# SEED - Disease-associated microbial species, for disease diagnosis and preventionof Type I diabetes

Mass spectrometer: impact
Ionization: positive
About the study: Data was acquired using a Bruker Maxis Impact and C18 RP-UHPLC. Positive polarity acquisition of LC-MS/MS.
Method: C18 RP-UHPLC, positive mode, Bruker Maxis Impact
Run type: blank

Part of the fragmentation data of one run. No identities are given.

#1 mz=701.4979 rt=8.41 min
strong (>30%): 701.499
weak (<5%): 310.291 698.490 699.491

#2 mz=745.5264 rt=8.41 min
strong (>30%): 745.526
weak (<5%): 133.090 309.281 742.500 742.535 743.456 743.514 743.937

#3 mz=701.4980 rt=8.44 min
strong (>30%): 701.499
weak (<5%): 697.914 698.488 699.404 699.475

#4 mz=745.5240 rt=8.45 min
strong (>30%): 745.526
weak (<5%): 309.285 310.292 742.501 743.514

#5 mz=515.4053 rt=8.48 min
strong (>30%): 515.404
medium (5-30%): 513.373
weak (<5%): 475.324 477.346 478.349 495.364 496.356

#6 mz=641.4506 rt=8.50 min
strong (>30%): 641.451
weak (<5%): 117.095 305.164 389.260 529.387 638.423 638.934 639.456 639.906

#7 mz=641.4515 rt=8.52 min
strong (>30%): 641.452
weak (<5%): 305.164 447.304 638.432 638.933 639.410 639.453 639.894

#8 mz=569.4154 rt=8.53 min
strong (>30%): 569.417
weak (<5%): 158.969 226.956 287.156 322.874 566.414 567.387 567.876

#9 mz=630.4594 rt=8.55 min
strong (>30%): 117.093 175.136 389.259 447.300 505.345 563.391 621.434 627.444 627.933 628.458

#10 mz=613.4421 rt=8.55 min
strong (>30%): 611.421 611.921 613.442
medium (5-30%): 317.176 545.352 610.414 610.918
weak (<5%): 561.376 610.475 611.845

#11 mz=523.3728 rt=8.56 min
strong (>30%): 521.359 523.373
weak (<5%): 209.084 211.098 243.128 267.126 309.290 313.281 483.360 520.386

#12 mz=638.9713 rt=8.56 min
strong (>30%): 117.093 175.137 303.148 305.161 447.305 505.343 563.392 621.434 635.453 637.444

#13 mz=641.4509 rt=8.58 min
strong (>30%): 641.451
weak (<5%): 638.435 639.456

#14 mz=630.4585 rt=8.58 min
strong (>30%): 117.094 175.138 233.182 331.215 389.259 447.301 505.340 563.387 621.434 627.441

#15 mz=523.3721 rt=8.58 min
strong (>30%): 521.357 523.373
weak (<5%): 209.082 211.099 267.129 313.287 483.360 520.270 520.349 520.384

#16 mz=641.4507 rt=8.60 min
strong (>30%): 641.451
weak (<5%): 117.093 305.163 571.409 638.438 639.407 639.453

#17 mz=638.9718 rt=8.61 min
strong (>30%): 117.093 175.137 305.163 331.215 389.257 447.302 505.346 571.406 635.464 637.451

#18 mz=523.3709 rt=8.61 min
strong (>30%): 521.356 523.372
weak (<5%): 209.083 483.355 520.284 520.377 521.287

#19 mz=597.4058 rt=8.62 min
strong (>30%): 597.406
medium (5-30%): 261.137 574.401 595.404
weak (<5%): 262.139 485.358 545.372 574.901 594.403 595.899

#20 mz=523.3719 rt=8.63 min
strong (>30%): 523.372
medium (5-30%): 211.098 521.359
weak (<5%): 322.872

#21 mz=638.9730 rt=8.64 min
strong (>30%): 117.094 175.135 305.165 447.307 505.351 571.404 621.433 635.437 636.419 637.436

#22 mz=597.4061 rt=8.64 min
strong (>30%): 261.137 597.405
medium (5-30%): 485.355 574.401 594.344 594.403 595.428 595.868
weak (<5%): 262.142 425.355

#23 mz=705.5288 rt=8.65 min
strong (>30%): 705.527
medium (5-30%): 365.143 703.515
weak (<5%): 89.063 366.155 542.459 571.406 572.418 702.530 703.974

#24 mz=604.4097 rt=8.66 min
strong (>30%): 604.411
medium (5-30%): 601.438 602.447
weak (<5%): 90.978 101.062 333.215 337.109 411.374 428.248 601.336

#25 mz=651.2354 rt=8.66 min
strong (>30%): 337.112
medium (5-30%): 338.116 648.443 648.940 649.444
weak (<5%): 339.122

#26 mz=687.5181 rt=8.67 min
strong (>30%): 685.497 687.517
medium (5-30%): 349.187 640.436 640.948 684.439 684.481 685.969
weak (<5%): 350.192 641.451

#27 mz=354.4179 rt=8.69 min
strong (>30%): 354.417
medium (5-30%): 222.914 352.229
weak (<5%): 130.161

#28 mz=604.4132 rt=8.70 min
strong (>30%): 604.412
medium (5-30%): 601.441 602.429
weak (<5%): 120.988 365.153 411.374 428.241 428.748 449.335 568.394

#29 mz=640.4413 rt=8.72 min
strong (>30%): 640.442
weak (<5%): 185.119 305.162 317.181 604.408 637.380 637.429 637.521 638.433 638.917

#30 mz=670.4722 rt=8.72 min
strong (>30%): 670.471
weak (<5%): 175.137 505.346 640.436 667.396 667.467 667.530 667.910 668.467 668.522
